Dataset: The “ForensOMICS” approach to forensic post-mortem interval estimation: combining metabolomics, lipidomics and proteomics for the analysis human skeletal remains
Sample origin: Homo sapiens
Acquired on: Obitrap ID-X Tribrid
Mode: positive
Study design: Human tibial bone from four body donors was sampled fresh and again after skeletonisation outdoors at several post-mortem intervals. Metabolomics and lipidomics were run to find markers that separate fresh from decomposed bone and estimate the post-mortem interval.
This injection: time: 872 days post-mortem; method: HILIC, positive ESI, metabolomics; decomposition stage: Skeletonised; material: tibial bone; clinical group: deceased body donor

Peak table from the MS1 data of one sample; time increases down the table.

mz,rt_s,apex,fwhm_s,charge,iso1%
772.613,148,2.4e5,3,1,43
374.253,148,2.3e5,5,-,-
340.196,148,2.3e5,4,-,-
687.431,148,2.1e5,3,-,-
904.690,148,2.0e5,16,-,-
712.507,148,1.9e5,5,-,-
744.503,148,1.9e5,5,-,-
843.581,148,1.8e5,5,1,28
652.409,148,1.7e5,13,-,-
273.169,148,1.6e5,10,-,-
783.196,148,1.6e5,4,3,93
396.236,148,1.5e5,6,-,-
684.560,148,1.5e5,4,-,-
399.293,148,1.4e5,10,-,-
592.157,148,1.3e5,5,-,-
888.109,148,1.3e5,5,-,-
949.720,148,1.3e5,12,-,-
349.183,148,1.2e5,3,-,-
221.136,148,1.1e5,7,-,-
759.178,148,1.1e5,3,3,217
612.425,148,1.0e5,3,-,-
195.101,148,1.0e5,7,-,-
861.668,148,9.9e4,7,-,-
366.263,148,9.6e4,7,-,-
744.582,148,9.4e4,8,-,-
320.242,148,8.9e4,9,-,-
573.892,148,8.7e4,3,-,-
142.086,148,8.6e4,3,-,-
902.626,148,7.8e4,7,-,-
133.085,148,6.2e4,9,-,-
623.953,149,3.2e5,9,-,-
668.480,149,1.9e5,12,-,-
731.457,149,1.5e5,6,-,-
599.378,149,1.3e5,7,-,-
224.164,149,1.3e5,8,-,-
778.546,149,1.2e5,3,-,-
753.471,149,1.1e5,4,-,-
640.534,149,1.1e5,6,-,-
552.685,149,1.0e5,8,-,-
528.405,149,1.0e5,8,-,-
665.919,149,9.3e4,12,-,-
435.287,149,8.6e4,7,-,-
367.268,149,8.5e4,13,-,-
798.543,149,8.4e4,5,-,-
477.309,149,7.8e4,5,-,-
603.164,149,7.6e4,3,-,-
192.138,149,7.2e4,7,-,-
643.404,149,1.7e5,17,2,51
567.026,149,9.3e4,5,-,-
797.495,149,6.8e4,8,-,-
511.325,149,6.5e4,5,-,-
371.228,149,6.0e4,4,-,-
173.461,150,3.1e5,6,-,-
282.167,150,3.0e5,6,-,-
230.138,150,1.3e5,7,-,-
167.106,150,1.2e5,6,-,-
336.216,150,8.9e4,8,-,-
638.971,150,8.5e4,11,-,-
493.649,150,7.7e4,7,-,-
423.274,150,6.0e4,4,-,-
244.132,151,2.4e5,3,-,-
568.733,151,1.4e5,3,-,-
709.946,151,1.0e5,6,-,-
596.376,151,1.0e5,4,-,-
118.086,151,7.6e4,18,-,-
416.249,152,3.6e5,4,-,-
372.222,152,3.0e5,4,-,-
207.104,152,2.6e5,5,-,-
260.185,152,2.3e5,9,-,-
391.210,152,2.2e5,11,-,-
328.196,152,1.5e5,3,-,-
523.334,152,1.1e5,5,-,-
924.138,152,9.3e4,9,-,-
186.221,152,8.2e4,4,-,-
229.086,152,7.7e4,4,-,-
460.274,153,3.0e5,4,-,-
368.212,153,2.1e5,8,-,-
594.444,153,2.0e5,4,-,-
504.300,153,1.9e5,2,-,-
646.467,153,1.9e5,4,-,-
505.890,153,1.7e5,21,-,-
482.404,153,1.3e5,18,-,-
238.164,153,1.2e5,2,-,-
419.240,153,1.2e5,4,-,-
500.298,153,1.1e5,4,-,-
442.295,153,1.0e5,6,-,-
360.216,153,9.6e4,6,-,-
393.274,153,8.6e4,4,-,-
536.402,153,8.4e4,4,-,-
621.894,153,8.0e4,7,-,-
228.122,153,7.9e4,4,-,-
533.339,153,7.9e4,6,-,-
452.298,153,6.9e4,5,-,-
552.482,153,6.9e4,7,-,-
612.503,153,6.8e4,5,-,-
833.637,153,5.9e4,5,-,-
371.241,154,3.5e5,8,-,-
601.438,154,4.4e5,9,-,-
579.425,154,3.8e5,21,-,-
371.290,154,3.4e5,4,-,-
660.482,154,3.2e5,4,-,-
726.522,154,3.1e5,8,-,-
491.373,154,1.7e5,22,-,-
578.412,154,1.4e5,4,-,-
705.010,154,1.4e5,4,-,-
310.237,154,1.3e5,2,-,-
771.049,154,1.2e5,3,-,-
905.694,154,1.1e5,16,-,-
534.386,154,9.5e4,5,-,-
253.164,154,8.6e4,4,-,-
435.234,154,6.9e4,4,-,-
700.556,154,6.9e4,6,-,-
729.590,154,5.6e4,3,-,-
312.201,155,3.8e5,3,-,-
316.211,155,3.1e5,4,-,-
285.205,155,2.8e5,4,-,-
249.184,155,2.8e5,5,-,-
390.285,155,2.6e5,5,-,-
304.299,155,1.8e5,5,-,-
374.290,155,1.4e5,2,-,-
383.204,155,1.4e5,6,-,-
298.200,155,1.4e5,5,-,-
964.711,155,1.1e5,11,-,-
336.179,155,1.1e5,4,-,-
438.378,155,1.0e5,15,-,-
305.231,155,8.9e4,4,-,-
287.221,155,8.7e4,3,-,-
340.247,155,8.6e4,6,-,-
251.200,155,8.4e4,4,-,-
272.185,155,5.2e5,4,-,-
346.258,155,3.8e5,4,-,-
294.242,155,2.2e5,5,-,-
156.101,156,4.0e5,4,-,-
337.236,156,2.6e5,7,-,-
267.195,156,2.5e5,4,-,-
361.204,156,1.7e5,4,-,-
426.265,156,1.7e5,5,-,-
155.106,156,1.6e5,6,-,-
288.180,156,1.6e5,4,-,-
284.185,156,1.6e5,3,-,-
273.184,156,1.3e5,5,-,-
428.282,156,1.1e5,3,-,-
313.236,157,5.2e5,4,-,-
586.445,157,5.1e5,4,-,-
241.179,157,4.8e5,3,-,-
396.346,157,4.8e5,4,-,-
390.267,157,4.7e5,4,-,-
402.231,157,4.2e5,2,-,-
359.222,157,4.1e5,4,-,-
361.237,157,4.0e5,4,-,-
476.372,157,3.8e5,3,-,-
394.225,157,3.8e5,4,-,-
265.146,157,3.7e5,3,-,-
377.233,157,3.6e5,4,-,-
325.200,157,3.6e5,5,-,-
379.214,157,3.5e5,4,-,-
449.275,157,3.5e5,4,-,-
205.096,157,3.4e5,3,-,-
270.169,157,3.2e5,4,-,-
393.226,157,3.2e5,7,-,-
229.143,157,3.1e5,4,-,-
338.231,157,3.1e5,4,-,-
353.231,157,3.0e5,4,-,-
363.254,157,3.0e5,5,-,-
244.154,157,3.0e5,4,-,-
221.153,157,3.0e5,4,-,-
193.122,157,2.9e5,4,-,-
442.388,157,2.8e5,2,-,-
342.227,157,2.7e5,4,-,-
160.096,157,2.6e5,3,-,-
371.160,157,2.6e5,3,-,-
100.075,157,2.6e5,3,-,-
307.189,157,2.6e5,5,-,-
319.226,157,2.5e5,4,-,-
375.216,157,2.5e5,4,-,-
355.258,157,2.5e5,5,-,-
340.211,157,2.5e5,5,-,-
242.138,157,2.5e5,4,-,-
299.199,157,2.5e5,4,-,-
195.137,157,2.5e5,4,-,-
271.153,157,2.4e5,4,-,-
392.243,157,2.3e5,6,-,-
142.086,157,2.3e5,4,-,-
139.075,157,2.2e5,3,-,-
377.199,157,2.2e5,4,-,-
502.388,157,2.2e5,3,-,-
344.242,157,2.2e5,8,-,-
414.357,157,2.2e5,2,-,-
343.226,157,2.1e5,5,-,-
374.253,157,2.1e5,5,-,-
384.238,157,2.1e5,5,-,-
339.227,157,2.1e5,4,-,-
404.246,157,2.1e5,3,-,-
301.212,157,2.1e5,3,-,-
426.357,157,2.0e5,3,-,-
304.190,157,2.0e5,5,-,-
358.222,157,2.0e5,2,-,-
137.096,157,1.9e5,4,-,-
214.143,157,1.9e5,4,-,-
237.148,157,1.9e5,6,-,-
223.169,157,1.9e5,4,-,-
383.254,157,1.9e5,2,-,-
315.194,157,1.9e5,3,-,-
395.242,157,1.9e5,3,-,-
344.181,157,1.9e5,2,-,-
283.189,157,1.8e5,4,-,-
411.236,157,1.8e5,3,-,-
296.229,157,1.8e5,7,-,-
240.159,157,1.8e5,4,-,-
359.188,157,1.7e5,4,-,-
281.174,157,1.7e5,4,-,-
355.247,157,1.7e5,4,-,-
363.219,157,1.7e5,3,-,-
361.222,157,1.7e5,4,-,-
219.137,157,1.6e5,3,-,-
421.243,157,1.6e5,2,-,-
356.242,157,1.6e5,5,-,-
338.195,157,1.6e5,9,-,-
345.242,157,1.6e5,3,-,-
408.238,157,1.6e5,2,-,-
428.263,157,1.6e5,4,-,-
212.127,157,1.6e5,4,-,-
184.096,157,1.5e5,2,-,-
363.237,157,1.5e5,2,-,-
235.168,157,1.5e5,5,-,-
354.226,157,1.5e5,5,-,-
287.196,157,1.5e5,4,-,-
357.206,157,1.5e5,2,-,-
343.211,157,1.5e5,4,-,-
235.132,157,1.4e5,6,-,-
200.127,157,1.4e5,4,-,-
210.148,157,1.4e5,2,-,-
256.153,157,1.4e5,4,-,-
279.160,157,1.4e5,5,-,-
269.149,157,1.4e5,2,-,-
356.206,157,1.4e5,4,-,-
274.164,157,1.3e5,3,-,-
360.238,157,1.3e5,9,-,-
207.137,157,1.3e5,3,-,-
397.257,157,1.3e5,4,-,-
128.070,157,1.3e5,7,-,-
420.240,157,1.3e5,3,-,-
139.111,157,1.3e5,3,-,-
265.179,157,1.2e5,3,-,-
251.163,157,1.2e5,4,-,-
171.101,157,1.2e5,4,-,-
460.306,157,1.2e5,9,-,-
299.184,157,1.2e5,3,-,-
269.210,157,1.1e5,7,-,-
153.091,157,1.1e5,2,-,-
121.966,157,1.1e5,8,-,-
372.238,157,1.1e5,2,-,-
213.148,157,1.0e5,5,-,-
128.107,157,9.9e4,4,-,-
185.117,157,9.7e4,4,-,-
321.241,157,9.3e4,2,-,-
333.205,157,4.9e5,4,-,-
317.210,157,4.5e5,4,-,-
224.127,157,4.3e5,4,-,-
385.269,157,4.2e5,3,-,-
180.101,157,3.8e5,11,-,-
385.378,157,3.7e5,3,-,-
365.279,157,3.5e5,3,-,-
603.471,157,3.5e5,3,-,-
610.502,157,3.4e5,3,-,-
400.342,157,3.4e5,3,-,-
404.264,157,3.2e5,4,-,-
600.424,157,2.9e5,6,-,-
395.290,157,2.7e5,5,-,-
462.321,157,2.7e5,5,-,-
146.980,157,2.5e5,6,-,-
378.300,157,2.5e5,3,-,-
253.143,157,2.4e5,6,-,-
409.220,157,2.3e5,4,-,-
560.429,157,2.2e5,3,-,-
382.222,157,2.2e5,3,-,-
605.487,157,2.2e5,3,-,-
348.216,157,2.0e5,6,-,-
412.269,157,1.9e5,5,-,-
624.481,157,1.9e5,2,-,-
518.383,157,1.8e5,3,-,-
320.185,157,1.8e5,5,-,-
318.226,157,1.8e5,5,-,-
370.258,157,1.8e5,4,-,-
320.258,157,1.7e5,3,-,-
334.237,157,1.7e5,5,-,-
209.117,157,1.6e5,3,-,-
504.367,157,1.6e5,3,-,-
394.295,157,1.6e5,6,-,-
532.398,157,1.5e5,3,-,-
273.169,157,1.5e5,4,-,-
430.315,157,1.4e5,8,-,-
186.112,157,1.4e5,6,-,-
368.243,157,1.4e5,5,-,-
259.190,157,1.2e5,2,-,-
378.248,157,1.2e5,2,-,-
412.341,158,5.2e5,4,-,-
469.399,158,4.1e5,3,-,-
306.242,158,3.7e5,4,-,-
393.311,158,3.5e5,4,1,40
482.383,158,3.4e5,3,-,-
446.326,158,3.3e5,4,-,-
364.211,158,2.7e5,5,-,-
619.467,158,2.4e5,5,-,-
415.253,158,2.2e5,3,-,-
356.352,158,2.1e5,3,-,-
380.279,158,2.0e5,5,-,-
619.437,158,1.8e5,3,-,-
626.497,158,1.7e5,3,-,-
617.450,158,1.5e5,4,-,-
384.274,158,1.4e5,4,-,-
642.492,158,1.3e5,5,-,-
380.242,158,1.2e5,6,-,-
481.261,158,4.8e5,3,-,-
382.331,158,4.0e5,3,-,-
525.287,158,3.2e5,3,-,-
407.298,158,3.0e5,4,-,-
256.175,158,2.9e5,3,-,-
500.357,158,2.8e5,4,-,-
396.274,158,2.7e5,5,-,-
328.283,158,2.7e5,4,-,-
450.320,158,2.6e5,5,-,-
442.352,158,2.4e5,3,-,-
636.443,158,2.4e5,3,-,-
304.227,158,2.4e5,3,-,-
512.393,158,2.3e5,4,-,-
358.258,158,2.2e5,6,-,-
152.070,158,2.2e5,8,-,-
460.341,158,2.1e5,3,-,-
640.475,158,2.1e5,4,-,-
390.227,158,2.0e5,5,-,-
394.258,158,1.9e5,5,-,-
385.221,158,1.9e5,6,-,-
459.281,158,1.8e5,3,-,-
219.174,158,1.8e5,6,-,-
376.248,158,1.8e5,5,-,-
310.200,158,1.7e5,6,-,-
351.227,158,1.6e5,3,-,-
374.233,158,1.5e5,5,-,-
574.408,158,1.4e5,4,-,-
228.195,158,1.1e5,6,-,-
337.247,159,4.2e5,3,-,-
620.450,159,2.9e5,5,1,44
187.143,159,2.6e5,3,-,-
364.284,159,2.1e5,4,-,-
453.209,159,1.9e5,3,-,-
436.305,159,1.8e5,3,-,-
410.326,159,1.8e5,3,-,-
519.378,159,1.7e5,3,-,-
329.004,159,1.7e5,12,-,-
386.326,159,1.6e5,3,-,-
311.146,159,1.5e5,8,-,-
797.996,159,1.5e5,3,-,-
451.352,159,1.5e5,3,-,-
172.096,159,1.2e5,5,-,-
326.210,159,4.4e5,3,-,-
379.248,159,3.4e5,6,-,-
240.180,159,3.1e5,2,-,-
466.351,159,2.9e5,4,-,-
354.263,159,2.5e5,5,-,-
251.130,159,1.9e5,3,-,-
418.294,159,1.7e5,3,-,-
222.148,159,1.4e5,4,-,-
473.336,159,1.4e5,3,-,-
404.279,159,1.2e5,6,-,-
336.252,160,5.2e5,6,-,-
307.237,160,5.1e5,3,-,-
372.311,160,4.5e5,3,-,-
322.237,160,4.1e5,3,-,-
146.060,160,4.1e5,2,-,-
416.336,160,4.0e5,3,-,-
290.268,160,4.0e5,2,-,-
115.086,160,3.9e5,3,-,-
464.336,160,3.9e5,5,-,-
409.305,160,3.8e5,3,-,-
459.321,160,3.8e5,3,-,-
563.067,160,3.7e5,3,-,-
687.430,160,3.6e5,3,-,-
336.216,160,3.6e5,4,-,-
326.268,160,3.4e5,2,-,-
579.926,160,3.3e5,3,-,-
268.153,160,3.2e5,6,-,-
643.906,160,3.2e5,2,-,-
296.185,160,3.0e5,5,-,-
872.539,160,2.8e5,3,-,-
379.295,160,2.7e5,5,-,-
576.424,160,2.6e5,5,-,-
323.268,160,2.5e5,3,-,-
352.248,160,2.3e5,6,-,-
490.351,160,2.3e5,5,-,-
478.352,160,2.2e5,3,-,-
448.306,160,2.1e5,6,-,-
362.268,160,2.0e5,3,-,-
460.325,160,2.0e5,3,-,-
384.310,160,2.0e5,7,-,-
295.237,160,2.0e5,2,-,-
423.321,160,1.9e5,3,-,-
621.481,160,1.8e5,3,-,-
463.353,160,1.8e5,3,-,-
452.336,160,1.6e5,5,-,-
